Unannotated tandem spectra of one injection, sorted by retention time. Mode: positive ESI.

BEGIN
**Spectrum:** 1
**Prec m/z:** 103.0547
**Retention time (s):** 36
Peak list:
[103.0542, 999]
[95.0493, 47]
[77.0411, 49]
END

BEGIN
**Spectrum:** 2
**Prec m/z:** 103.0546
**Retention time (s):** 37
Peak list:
[103.0546, 999]
[86.0966, 87]
[84.0424, 99]
[77.0389, 44]
END

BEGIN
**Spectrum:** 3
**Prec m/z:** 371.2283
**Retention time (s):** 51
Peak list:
[371.2252, 128]
[369.3019, 32]
[356.1602, 30]
[328.9762, 36]
[319.1136, 30]
[310.1778, 66]
[300.1184, 31]
[283.1776, 56]
[261.1367, 32]
[258.1173, 41]
[253.1270, 30]
[240.1475, 49]
[239.1498, 314]
[236.1194, 34]
[222.0853, 33]
[221.1453, 36]
[204.0874, 61]
[182.0806, 80]
[178.1032, 36]
[177.1132, 474]
[173.0610, 41]
[144.1009, 30]
[140.0686, 37]
[136.0757, 98]
[133.0860, 999]
[132.1017, 113]
[129.0559, 63]
[124.0506, 32]
[122.0640, 43]
[118.0896, 54]
[91.0561, 36]
[90.0658, 40]
[90.0529, 66]
[89.0607, 895]
[86.0949, 122]
[80.0529, 76]
END

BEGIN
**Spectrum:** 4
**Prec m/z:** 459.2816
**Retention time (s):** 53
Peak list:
[459.2878, 68]
[457.2117, 39]
[371.2278, 47]
[341.1809, 27]
[336.1472, 27]
[328.2070, 57]
[327.1997, 324]
[327.1014, 44]
[283.1822, 51]
[239.1504, 64]
[218.0816, 26]
[213.9801, 25]
[204.1437, 26]
[191.0862, 32]
[186.1141, 32]
[179.1681, 32]
[177.1136, 354]
[175.0970, 44]
[156.0301, 35]
[147.0704, 42]
[146.0548, 24]
[133.0870, 999]
[132.1001, 92]
[128.0560, 29]
[119.0739, 36]
[118.0878, 31]
[117.0910, 39]
[108.0726, 25]
[107.0708, 45]
[105.0733, 29]
[103.0372, 25]
[90.0608, 52]
[89.0606, 653]
[88.1135, 40]
[87.0453, 68]
[86.0979, 169]
END

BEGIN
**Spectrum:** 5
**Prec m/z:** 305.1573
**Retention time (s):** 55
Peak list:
[305.1574, 999]
[303.1309, 34]
[251.1753, 39]
[251.0628, 26]
[247.1368, 52]
[245.2032, 32]
[216.9963, 26]
[212.1450, 30]
[205.0916, 29]
[198.1179, 28]
[192.1076, 27]
[190.1367, 31]
[189.1229, 120]
[187.1399, 47]
[187.1084, 29]
[184.0059, 28]
[177.1101, 27]
[176.1393, 35]
[174.1121, 43]
[173.0884, 35]
[169.0570, 30]
[165.0515, 34]
[158.0754, 32]
[143.1194, 84]
[133.0497, 35]
[132.1030, 151]
[121.0382, 38]
[119.0556, 36]
[118.0837, 31]
[115.0515, 45]
[104.0526, 25]
[103.0384, 26]
[87.0969, 31]
[86.0981, 210]
[85.0678, 25]
[84.0467, 26]
END

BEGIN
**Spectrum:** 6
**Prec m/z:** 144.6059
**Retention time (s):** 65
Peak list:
[130.0929, 175]
[116.0696, 999]
[102.9661, 237]
[98.0764, 256]
[98.0633, 200]
[86.0962, 856]
END

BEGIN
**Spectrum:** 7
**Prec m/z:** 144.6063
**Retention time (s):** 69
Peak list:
[143.0699, 126]
[124.1030, 289]
[119.1166, 132]
[117.0564, 211]
[116.0685, 530]
[115.0495, 181]
[111.0880, 78]
[86.0971, 999]
[84.9617, 385]
END

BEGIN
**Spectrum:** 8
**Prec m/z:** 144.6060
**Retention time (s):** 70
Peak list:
[142.0648, 190]
[117.9783, 167]
[116.0679, 420]
[114.1058, 325]
[86.0975, 999]
[84.9584, 690]
END

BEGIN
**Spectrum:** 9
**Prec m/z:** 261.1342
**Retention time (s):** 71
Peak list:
[261.1321, 999]
[244.1175, 30]
[243.1375, 6]
[242.0974, 5]
[198.1125, 29]
[189.1249, 10]
[186.0161, 6]
[147.1143, 7]
[142.0476, 7]
[133.1035, 8]
[132.1017, 114]
[130.0491, 19]
[86.0973, 125]
[84.0456, 45]
END

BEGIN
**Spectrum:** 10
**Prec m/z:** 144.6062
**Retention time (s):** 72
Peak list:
[143.0716, 112]
[122.0182, 142]
[117.0712, 121]
[86.0966, 999]
END

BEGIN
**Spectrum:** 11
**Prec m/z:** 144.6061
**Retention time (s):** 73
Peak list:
[143.0747, 210]
[130.0982, 95]
[128.0562, 225]
[127.0745, 130]
[120.9810, 165]
[120.0618, 245]
[118.0618, 180]
[116.0684, 135]
[115.0560, 160]
[113.0728, 180]
[102.9705, 390]
[98.0619, 210]
[86.0981, 999]
[84.9601, 305]
[81.0427, 150]
END

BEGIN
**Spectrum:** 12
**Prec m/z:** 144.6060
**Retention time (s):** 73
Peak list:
[142.0672, 356]
[130.1003, 725]
[128.1108, 506]
[125.9814, 438]
[118.0633, 370]
[113.9614, 205]
[86.0970, 999]
[84.9568, 383]
END

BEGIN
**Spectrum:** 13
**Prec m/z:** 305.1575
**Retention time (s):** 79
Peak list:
[305.1556, 999]
[303.1231, 51]
[299.0523, 60]
[275.1230, 57]
[269.1515, 36]
[269.1194, 39]
[269.0913, 37]
[260.0201, 40]
[259.9983, 36]
[257.1714, 41]
[254.0265, 42]
[253.0248, 41]
[248.0025, 43]
[245.1296, 37]
[231.0203, 82]
[213.0071, 138]
[211.2040, 42]
[205.0375, 40]
[204.1465, 62]
[201.1057, 42]
[194.9767, 36]
[189.0785, 54]
[186.1330, 36]
[183.1205, 43]
[173.0896, 46]
[163.9931, 52]
[159.0705, 48]
[141.0240, 41]
[133.0551, 49]
[129.1050, 83]
[118.0614, 78]
[109.0454, 45]
[101.0087, 42]
[98.0977, 45]
[86.0985, 54]
[85.0099, 39]
END

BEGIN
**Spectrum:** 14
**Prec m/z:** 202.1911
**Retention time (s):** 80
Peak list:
[202.1941, 999]
[200.1478, 352]
[199.0553, 333]
[197.1048, 342]
[187.1166, 342]
[185.1672, 219]
[184.0576, 380]
[177.9579, 219]
[170.0608, 419]
[160.1509, 333]
[160.0654, 266]
[159.0972, 371]
[146.0622, 200]
[142.0689, 247]
[141.0508, 247]
[137.0874, 209]
[132.9685, 266]
[131.9735, 314]
[131.1166, 342]
[130.0875, 314]
[130.0630, 333]
[118.0664, 456]
[116.9862, 333]
[98.0945, 228]
[97.9687, 266]
[86.0947, 324]
[85.0657, 304]
[83.0691, 324]
[81.0697, 209]
END

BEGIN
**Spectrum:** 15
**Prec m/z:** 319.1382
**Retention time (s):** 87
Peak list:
[319.1390, 999]
[317.1218, 209]
[293.0768, 175]
[264.1332, 306]
[261.1344, 281]
[258.1363, 160]
[255.9714, 150]
[251.9940, 437]
[246.0897, 354]
[244.0884, 155]
[228.9820, 175]
[228.0585, 150]
[226.0193, 165]
[223.0675, 199]
[207.0334, 209]
[200.0781, 155]
[198.9749, 194]
[184.9873, 155]
[183.0293, 150]
[177.0251, 175]
[174.1230, 165]
[169.0641, 165]
[168.0364, 160]
[160.0655, 155]
[159.0825, 432]
[148.9730, 189]
[143.1194, 155]
[137.0495, 165]
[133.1064, 179]
[122.0726, 170]
[121.0345, 296]
[117.0514, 179]
[102.9540, 184]
[91.0550, 184]
[86.1051, 165]
[84.0448, 330]
END

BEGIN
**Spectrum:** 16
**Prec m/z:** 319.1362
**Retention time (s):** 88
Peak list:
[319.1362, 999]
[317.2061, 67]
[300.1499, 82]
[255.2373, 77]
[251.9960, 209]
[246.0838, 61]
[245.0847, 61]
[237.1533, 73]
[216.9780, 61]
[211.9310, 69]
[208.0048, 84]
[205.0722, 69]
[200.0691, 71]
[197.9586, 65]
[189.9751, 67]
[187.0192, 71]
[172.0850, 77]
[169.0584, 88]
[166.9914, 132]
[161.0278, 67]
[158.0822, 82]
[157.0138, 63]
[154.0701, 71]
[146.0618, 67]
[144.9977, 67]
[143.1195, 59]
[141.0925, 90]
[132.1013, 203]
[129.9494, 75]
[124.0400, 84]
[121.0247, 119]
[120.0845, 59]
[112.0839, 107]
[102.0567, 59]
[97.0990, 63]
[84.0484, 115]
END

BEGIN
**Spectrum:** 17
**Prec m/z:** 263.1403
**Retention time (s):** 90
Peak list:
[263.1417, 999]
[261.1462, 162]
[253.0600, 66]
[245.0893, 156]
[232.0164, 101]
[231.0172, 167]
[228.1142, 69]
[216.9794, 61]
[205.0043, 107]
[203.0788, 130]
[195.0944, 121]
[194.9780, 98]
[194.9456, 118]
[182.9605, 98]
[169.0168, 75]
[159.9894, 113]
[150.0587, 64]
[146.0641, 98]
[126.0974, 144]
[120.0795, 179]
[116.0701, 202]
[95.0822, 81]
[91.0539, 75]
[87.0838, 92]
[86.0955, 560]
[84.0825, 78]
[83.0875, 87]
END

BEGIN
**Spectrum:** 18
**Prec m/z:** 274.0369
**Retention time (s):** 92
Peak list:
[272.0909, 158]
[256.1376, 176]
[251.9953, 264]
[251.0211, 999]
[250.0177, 299]
[232.0141, 158]
[227.1701, 163]
[226.1112, 158]
[223.0252, 216]
[222.0215, 357]
[211.9590, 211]
[211.0464, 167]
[209.0515, 163]
[205.0154, 867]
[201.0406, 308]
[200.0028, 163]
[196.9911, 180]
[189.9946, 158]
[184.1058, 185]
[184.0817, 229]
[170.9747, 180]
[166.9779, 330]
[161.0907, 167]
[161.0239, 440]
[154.9662, 260]
[151.9782, 194]
[143.0207, 216]
[136.9905, 154]
[136.9542, 251]
[134.9748, 180]
[128.9496, 216]
[128.0856, 154]
[119.9488, 176]
[118.9688, 158]
[118.9414, 400]
[114.9761, 493]
END

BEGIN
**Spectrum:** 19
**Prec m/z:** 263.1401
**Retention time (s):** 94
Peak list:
[263.1393, 999]
[261.1347, 59]
[246.0897, 88]
[245.2232, 116]
[245.0891, 173]
[241.0018, 101]
[239.0593, 52]
[230.1311, 101]
[219.2123, 111]
[217.1392, 77]
[214.9627, 98]
[203.8848, 83]
[202.9975, 72]
[191.0849, 62]
[188.1182, 72]
[188.0725, 54]
[179.0590, 85]
[175.1216, 139]
[174.1141, 49]
[174.0893, 54]
[171.0630, 83]
[166.0858, 186]
[163.0871, 124]
[159.0936, 173]
[150.0949, 83]
[134.0562, 103]
[131.0535, 77]
[130.0677, 108]
[121.0784, 83]
[120.0837, 441]
[116.0699, 346]
[110.0224, 101]
[109.0635, 98]
[102.9719, 88]
[86.0970, 165]
[85.0415, 88]
END

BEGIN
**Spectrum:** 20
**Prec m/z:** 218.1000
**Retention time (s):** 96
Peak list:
[214.0139, 244]
[212.9540, 198]
[208.1091, 343]
[208.0564, 267]
[207.0551, 999]
[207.0338, 351]
[192.1470, 229]
[189.0463, 541]
[181.0946, 297]
[179.0684, 412]
[179.0255, 480]
[175.0535, 198]
[171.0343, 244]
[170.0729, 435]
[170.0285, 389]
[164.9992, 267]
[163.0531, 252]
[161.8523, 221]
[161.0707, 305]
[161.0479, 412]
[159.0377, 305]
[155.0616, 229]
[153.0204, 351]
[146.9987, 564]
[143.0740, 221]
[138.0516, 328]
[135.0020, 351]
[131.0597, 229]
[128.9892, 229]
[122.0399, 404]
[113.0393, 343]
[112.9625, 183]
[110.9714, 206]
[104.0309, 290]
[97.0660, 221]
[74.9786, 290]
END

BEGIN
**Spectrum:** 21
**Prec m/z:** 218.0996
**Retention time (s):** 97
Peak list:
[207.0600, 999]
[202.1167, 278]
[201.1030, 346]
[200.1317, 233]
[195.0677, 698]
[195.0376, 315]
[189.0418, 278]
[179.1134, 105]
[178.0430, 481]
[177.0541, 285]
[174.1237, 368]
[173.0368, 293]
[171.0894, 270]
[170.0706, 901]
[165.0024, 195]
[161.9671, 315]
[161.0116, 496]
[153.0134, 368]
[152.0630, 458]
[147.0047, 278]
[145.9902, 218]
[144.0773, 353]
[132.1019, 195]
[132.0696, 285]
[131.9713, 255]
[130.0106, 218]
[128.9868, 360]
[120.9766, 248]
[119.0866, 255]
[118.0644, 240]
[110.0667, 120]
[102.9663, 210]
[100.0768, 195]
[87.0824, 180]
[84.9601, 248]
[84.0672, 391]
END

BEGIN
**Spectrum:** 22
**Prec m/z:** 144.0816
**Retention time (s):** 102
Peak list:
[144.0819, 999]
[125.9863, 45]
[118.0652, 42]
[117.0623, 40]
[103.0376, 56]
[102.9719, 37]
[101.0603, 64]
[84.9593, 56]
END

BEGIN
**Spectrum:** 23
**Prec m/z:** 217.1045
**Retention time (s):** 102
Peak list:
[217.1028, 999]
[213.0763, 145]
[207.0512, 215]
[192.9689, 120]
[190.9703, 39]
[189.0467, 67]
[187.0071, 70]
[185.1621, 106]
[175.9855, 109]
[163.7983, 48]
[161.1066, 56]
[154.1229, 106]
[146.9992, 115]
[144.0824, 64]
[111.1028, 48]
[110.9784, 182]
END

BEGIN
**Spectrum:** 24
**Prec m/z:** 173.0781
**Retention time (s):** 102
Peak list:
[173.0799, 999]
[170.0754, 209]
[165.0084, 134]
[162.0521, 115]
[161.0607, 178]
[161.0430, 142]
[152.0169, 146]
[150.0134, 178]
[149.9385, 237]
[146.9956, 71]
[135.0737, 83]
[130.0632, 118]
[124.9901, 122]
[113.0372, 280]
[84.9613, 308]
[84.0817, 138]
[74.9812, 186]
END

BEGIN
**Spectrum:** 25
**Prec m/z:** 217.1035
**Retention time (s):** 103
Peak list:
[217.1036, 999]
[207.0557, 174]
[200.0902, 60]
[194.9990, 114]
[181.0881, 74]
[174.0436, 80]
[173.0798, 60]
[168.9494, 77]
[161.0089, 71]
[160.1141, 145]
[143.1001, 91]
[130.1053, 60]
[130.0839, 165]
[120.0848, 188]
[114.1028, 54]
[112.0740, 91]
[102.9702, 108]
[87.0548, 57]
[84.0799, 91]
END

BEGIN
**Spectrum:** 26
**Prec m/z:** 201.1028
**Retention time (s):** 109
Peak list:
[201.1028, 999]
[183.0703, 39]
[176.9945, 47]
[176.9699, 112]
[173.0704, 52]
[166.0467, 43]
[165.1349, 56]
[165.0879, 50]
[160.0764, 114]
[159.0266, 31]
[158.9630, 72]
[155.0840, 81]
[154.9433, 51]
[153.9572, 44]
[146.9621, 98]
[146.0684, 40]
[142.0395, 64]
[140.0494, 76]
[135.9445, 27]
[130.0957, 37]
[128.9503, 82]
[124.9697, 38]
[119.0522, 93]
[116.9787, 47]
[116.0693, 44]
[116.0010, 30]
[113.9639, 30]
[90.9477, 34]
[86.0869, 67]
[85.0611, 40]
[83.0876, 44]
END

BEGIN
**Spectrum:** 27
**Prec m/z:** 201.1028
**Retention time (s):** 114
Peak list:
[201.1026, 999]
[176.9738, 100]
[174.0801, 74]
[173.0715, 114]
[172.9950, 23]
[160.0633, 32]
[159.9736, 37]
[159.9480, 24]
[158.9563, 29]
[158.0300, 44]
[146.9542, 28]
[140.0803, 39]
[139.0845, 42]
[135.9506, 28]
[134.0598, 87]
[131.9729, 28]
[130.0664, 54]
[125.9618, 23]
[124.9723, 42]
[119.0509, 37]
[114.9748, 80]
[101.9386, 25]
[84.0458, 40]
END

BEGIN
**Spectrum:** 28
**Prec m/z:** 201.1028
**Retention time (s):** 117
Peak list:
[201.1028, 999]
[194.9931, 19]
[188.0998, 23]
[176.9791, 75]
[175.1227, 21]
[174.9867, 18]
[174.0752, 21]
[173.0972, 11]
[173.0700, 176]
[167.0762, 14]
[160.0680, 81]
[158.9620, 34]
[153.9571, 22]
[146.9625, 38]
[134.0613, 65]
[134.0067, 33]
[133.0524, 16]
[131.9353, 22]
[128.9538, 27]
[119.0509, 27]
[116.0719, 26]
[116.0483, 19]
[113.9652, 21]
[110.0734, 11]
[107.0349, 11]
[90.9489, 25]
[84.0483, 27]
END

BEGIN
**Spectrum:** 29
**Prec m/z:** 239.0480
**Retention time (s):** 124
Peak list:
[226.1501, 57]
[217.0245, 53]
[216.0326, 999]
[211.0219, 26]
[209.1409, 62]
[204.9473, 41]
[197.1430, 84]
[194.1187, 43]
[193.0190, 286]
[192.0279, 28]
[190.0633, 38]
[182.0869, 53]
[179.0705, 46]
[177.1276, 44]
[176.0312, 69]
[165.0255, 57]
[163.9398, 41]
[155.9760, 33]
[155.1494, 25]
[155.1054, 35]
[154.9858, 48]
[148.9906, 54]
[147.0058, 25]
[146.0112, 48]
[142.9893, 67]
[133.0886, 197]
[132.1038, 79]
[131.9695, 79]
[129.0004, 49]
[120.0484, 51]
[118.0689, 43]
[113.9627, 128]
[105.0354, 48]
[104.9650, 38]
[97.9697, 61]
[86.0957, 62]
END

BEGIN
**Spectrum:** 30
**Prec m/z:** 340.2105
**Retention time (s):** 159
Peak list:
[221.1376, 47]
[177.1129, 197]
[175.0962, 26]
[164.1062, 23]
[155.0988, 83]
[146.0932, 78]
[142.0928, 28]
[134.0880, 34]
[133.0864, 804]
[131.0706, 21]
[124.0819, 237]
[111.0734, 61]
[107.0714, 27]
[102.0684, 270]
[90.0637, 54]
[89.0606, 999]
[87.0453, 105]
[80.0561, 189]
END

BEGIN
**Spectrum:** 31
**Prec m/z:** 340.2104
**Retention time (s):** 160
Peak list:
[221.1366, 25]
[179.1207, 28]
[177.1118, 138]
[175.0968, 21]
[164.1019, 24]
[155.0999, 52]
[146.0937, 86]
[133.0861, 564]
[131.0700, 58]
[124.0813, 196]
[111.0738, 53]
[107.0738, 34]
[102.0689, 228]
[90.0637, 58]
[89.0608, 999]
[87.0456, 68]
[80.0553, 165]
END

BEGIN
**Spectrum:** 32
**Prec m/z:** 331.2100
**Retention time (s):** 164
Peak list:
[331.2096, 999]
[329.1886, 315]
[315.1327, 42]
[295.1049, 18]
[288.2073, 19]
[285.1208, 18]
[284.1897, 19]
[284.1292, 36]
[280.0611, 19]
[267.0919, 21]
[250.1258, 24]
[249.1254, 23]
[241.1341, 27]
[227.1192, 18]
[223.0875, 22]
[216.1228, 61]
[215.1206, 82]
[214.1107, 46]
[191.0802, 20]
[184.1049, 20]
[178.0775, 31]
[173.1354, 53]
[173.0875, 23]
[164.0780, 17]
[156.0835, 20]
[151.0329, 18]
[146.0627, 22]
[142.0416, 20]
[138.0751, 20]
[137.0685, 40]
[136.0830, 18]
[134.0601, 28]
[131.0733, 22]
[128.0638, 21]
[120.0803, 62]
[91.0558, 31]
END

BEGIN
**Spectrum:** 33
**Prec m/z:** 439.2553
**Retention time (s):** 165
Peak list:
[437.2365, 999]
[415.2634, 25]
[391.1898, 32]
[283.1743, 40]
[265.1618, 33]
[255.0727, 26]
[254.1487, 27]
[250.1558, 28]
[221.1421, 49]
[210.1156, 36]
[201.1105, 26]
[199.1253, 44]
[188.1061, 64]
[182.0833, 28]
[177.1124, 193]
[176.1016, 32]
[175.0950, 51]
[166.0915, 67]
[165.0583, 30]
[164.1072, 33]
[155.0981, 64]
[144.0779, 187]
[134.0907, 38]
[133.0858, 553]
[124.0843, 42]
[122.0633, 30]
[120.0805, 42]
[111.0742, 26]
[110.0717, 26]
[102.0676, 105]
[91.0714, 30]
[90.0637, 30]
[89.0610, 773]
[87.0456, 88]
[86.0980, 42]
[80.0563, 49]
END

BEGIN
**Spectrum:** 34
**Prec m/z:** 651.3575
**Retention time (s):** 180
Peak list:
[651.3569, 999]
[649.3966, 21]
[649.3434, 51]
[649.2803, 21]
[648.3122, 34]
[566.1972, 26]
[393.2195, 24]
[301.0663, 27]
[299.1427, 34]
[277.0843, 25]
[243.1499, 27]
[240.1225, 31]
[221.1335, 29]
[215.1337, 22]
[213.1069, 21]
[199.1224, 22]
[194.0811, 24]
[188.1066, 33]
[183.1070, 22]
[179.0313, 30]
[178.1190, 25]
[177.1147, 78]
[166.0868, 21]
[162.0870, 25]
[154.0969, 20]
[145.1320, 42]
[133.0870, 136]
[124.0792, 47]
[123.0850, 21]
[121.1043, 21]
[117.0921, 35]
[102.0622, 21]
[89.0608, 144]
[87.0446, 23]
[86.0946, 23]
[84.0819, 22]
END

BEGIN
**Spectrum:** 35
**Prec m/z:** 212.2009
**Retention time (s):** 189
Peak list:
[212.2036, 999]
[195.1238, 102]
[155.1495, 78]
[151.1096, 118]
[149.0559, 76]
[139.0758, 89]
[107.0866, 63]
[95.0869, 162]
[93.0695, 94]
[81.0726, 34]
END

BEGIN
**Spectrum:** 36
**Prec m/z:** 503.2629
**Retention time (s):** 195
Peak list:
[503.2684, 999]
[501.3207, 319]
[501.2570, 287]
[500.3265, 181]
[500.2303, 103]
[484.2548, 193]
[474.0140, 106]
[466.3428, 103]
[369.2440, 96]
[355.2170, 110]
[326.2117, 101]
[325.6581, 101]
[302.1511, 113]
[289.1303, 124]
[276.1937, 119]
[242.1387, 211]
[228.9516, 126]
[226.1544, 122]
[205.1655, 108]
[202.1423, 96]
[199.1236, 101]
[199.0860, 103]
[188.1464, 115]
[185.1327, 156]
[177.1148, 149]
[174.0723, 129]
[159.0817, 138]
[147.1136, 140]
[146.0590, 106]
[145.1109, 106]
[133.1042, 149]
[133.0823, 175]
[117.0727, 126]
[95.0798, 147]
[95.0492, 181]
[89.0621, 218]
END

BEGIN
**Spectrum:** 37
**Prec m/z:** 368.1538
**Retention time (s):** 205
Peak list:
[368.1547, 999]
[358.3431, 118]
[341.1614, 115]
[337.1378, 118]
[323.1931, 202]
[322.1428, 127]
[307.2466, 121]
[277.1791, 124]
[265.1509, 118]
[259.0798, 130]
[227.0923, 205]
[225.0525, 115]
[199.0454, 118]
[190.0903, 121]
[190.0590, 133]
[186.0599, 189]
[180.1063, 183]
[177.0739, 121]
[176.1024, 130]
[172.0084, 214]
[162.0939, 112]
[155.0818, 115]
[149.0972, 115]
[147.0451, 208]
[146.0962, 121]
[145.1015, 118]
[143.0771, 130]
[130.0660, 158]
[121.0261, 124]
[120.0824, 118]
[116.0708, 214]
[111.0211, 158]
[102.0544, 121]
[99.0431, 118]
[88.0408, 109]
[86.0952, 115]
END

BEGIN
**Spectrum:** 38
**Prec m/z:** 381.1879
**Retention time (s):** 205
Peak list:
[381.1889, 999]
[379.2942, 161]
[379.2336, 140]
[379.1694, 429]
[323.1444, 525]
[322.1841, 87]
[321.1723, 122]
[320.1707, 61]
[319.1591, 213]
[285.2297, 94]
[281.1826, 80]
[278.2157, 61]
[267.0626, 63]
[266.0889, 73]
[264.2491, 86]
[263.2328, 89]
[263.1223, 61]
[261.1538, 63]
[261.1075, 68]
[259.2350, 79]
[235.1892, 61]
[225.0065, 63]
[180.0939, 68]
[179.0344, 66]
[171.1413, 70]
[156.0695, 68]
[153.0878, 61]
[134.1091, 61]
[125.0959, 80]
[124.1234, 75]
[107.0878, 66]
[105.0687, 108]
[99.0428, 110]
[95.0846, 201]
[89.0630, 66]
[86.0980, 77]
END

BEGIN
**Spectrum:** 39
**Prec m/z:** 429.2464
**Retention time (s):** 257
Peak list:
[429.2447, 999]
[427.1501, 48]
[371.2389, 110]
[368.3044, 43]
[284.2889, 56]
[275.1133, 43]
[266.1438, 58]
[265.0839, 43]
[257.2152, 56]
[250.2132, 52]
[249.1924, 132]
[247.1682, 80]
[238.1507, 54]
[232.0959, 64]
[228.1323, 44]
[227.1990, 46]
[217.2029, 97]
[205.1914, 50]
[203.1732, 42]
[199.1749, 106]
[195.1367, 49]
[191.1423, 47]
[190.1676, 61]
[189.1588, 43]
[171.1157, 64]
[150.1003, 47]
[149.1326, 71]
[145.0987, 89]
[133.1015, 76]
[119.0824, 70]
[112.0482, 41]
[107.0863, 53]
[105.0683, 96]
[95.0873, 88]
[93.0685, 54]
[81.0727, 90]
END

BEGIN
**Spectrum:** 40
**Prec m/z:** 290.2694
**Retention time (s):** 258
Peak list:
[290.2672, 999]
[288.2848, 24]
[288.2600, 45]
[273.9408, 47]
[273.1961, 72]
[273.1259, 31]
[272.9955, 19]
[272.2540, 39]
[246.1269, 27]
[243.2506, 77]
[242.2498, 191]
[226.9385, 54]
[217.1102, 20]
[214.1385, 36]
[210.1018, 29]
[159.0626, 36]
[133.0578, 27]
[116.0728, 27]
[111.1198, 54]
[109.1027, 87]
[105.0775, 46]
[102.0562, 36]
[97.1017, 66]
[88.0777, 63]
[85.1030, 36]
[83.0849, 69]
END

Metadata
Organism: Homo sapiens
Instrument: maXis
Study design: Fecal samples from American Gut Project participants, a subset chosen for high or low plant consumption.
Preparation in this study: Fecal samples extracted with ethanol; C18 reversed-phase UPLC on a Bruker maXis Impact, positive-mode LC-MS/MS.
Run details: material: feces; method: C18 RP-UPLC, Bruker maXis Impact, positive mode; extract: ethanol
Study: AGP high/low plant consumption subset
MassIVE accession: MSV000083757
